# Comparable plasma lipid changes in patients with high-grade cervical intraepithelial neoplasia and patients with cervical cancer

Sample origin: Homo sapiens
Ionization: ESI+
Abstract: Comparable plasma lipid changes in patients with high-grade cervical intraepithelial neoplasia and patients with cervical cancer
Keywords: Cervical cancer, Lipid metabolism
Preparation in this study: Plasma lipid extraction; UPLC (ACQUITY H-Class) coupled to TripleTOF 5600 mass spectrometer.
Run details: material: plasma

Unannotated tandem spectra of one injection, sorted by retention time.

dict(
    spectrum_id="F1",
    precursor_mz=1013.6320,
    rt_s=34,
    mz=np.array([1013.6254, 1013.6343, 1013.8728, 1013.6479, 1013.6569, 1013.8503, 1013.6029, 1013.8953, 1013.6658, 1013.4409]),
    intensity=np.array([100, 69, 52, 50, 40, 37, 37, 31, 28, 27])
)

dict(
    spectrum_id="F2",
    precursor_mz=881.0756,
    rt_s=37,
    mz=np.array([864.0347, 864.0472, 864.0596, 881.0792, 864.5497, 864.5290, 864.5414, 872.5570, 864.5706]),
    intensity=np.array([100, 90, 90, 87, 86, 48, 48, 47, 41])
)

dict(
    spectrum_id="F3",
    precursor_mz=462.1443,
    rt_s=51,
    mz=np.array([462.1446, 445.1189, 445.1100, 445.1279, 429.0827, 462.1507, 445.1040, 429.0944, 341.0106, 409.2232]),
    intensity=np.array([100, 72, 59, 50, 36, 36, 32, 18, 14, 14])
)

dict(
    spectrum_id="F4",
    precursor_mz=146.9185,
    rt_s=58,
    mz=np.array([146.9158, 146.9192, 102.9287, 58.0662, 84.0784, 84.0848, 89.0681, 102.9259, 104.9062, 119.0844]),
    intensity=np.array([100, 100, 20, 5, 5, 5, 5, 5, 5, 5])
)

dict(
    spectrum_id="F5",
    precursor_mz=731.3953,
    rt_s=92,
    mz=np.array([731.3952, 700.8692, 147.9225]),
    intensity=np.array([100, 10, 5])
)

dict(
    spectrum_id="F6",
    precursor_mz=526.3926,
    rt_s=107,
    mz=np.array([509.4113, 526.3944, 526.3847, 509.3986, 59.0665]),
    intensity=np.array([100, 100, 80, 61, 20])
)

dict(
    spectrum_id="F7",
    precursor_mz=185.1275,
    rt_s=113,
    mz=np.array([84.0798, 102.0092, 125.0250, 157.0999, 58.0674, 77.0395]),
    intensity=np.array([100, 100, 100, 100, 50, 50])
)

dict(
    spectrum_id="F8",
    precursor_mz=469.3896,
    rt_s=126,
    mz=np.array([469.3952, 469.3860, 433.3747, 433.3659, 415.3564, 291.2268, 367.3539, 451.3913, 452.3825, 460.7904]),
    intensity=np.array([100, 83, 33, 28, 17, 11, 11, 11, 5, 5])
)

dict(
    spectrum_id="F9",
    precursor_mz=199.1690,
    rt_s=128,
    mz=np.array([158.0117, 199.1669, 158.0152, 199.1709, 111.1143, 98.9742, 98.9784, 69.0722, 111.1113, 157.0912]),
    intensity=np.array([100, 74, 47, 47, 26, 21, 16, 10, 10, 10])
)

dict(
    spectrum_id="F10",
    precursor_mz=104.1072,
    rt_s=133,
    mz=np.array([104.1060, 104.1089, 60.0850, 58.0706, 59.0860, 60.0784, 60.0905, 62.0480, 62.9326, 86.0617]),
    intensity=np.array([100, 66, 8, 4, 4, 4, 4, 4, 4, 4])
)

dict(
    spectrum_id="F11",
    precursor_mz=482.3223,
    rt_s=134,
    mz=np.array([482.3268, 184.0724, 184.0763, 465.3778, 465.3900]),
    intensity=np.array([100, 52, 23, 23, 23])
)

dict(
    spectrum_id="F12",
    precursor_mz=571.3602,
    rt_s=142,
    mz=np.array([571.3665, 571.3597, 520.3467, 520.3370, 520.3273]),
    intensity=np.array([100, 92, 35, 31, 20])
)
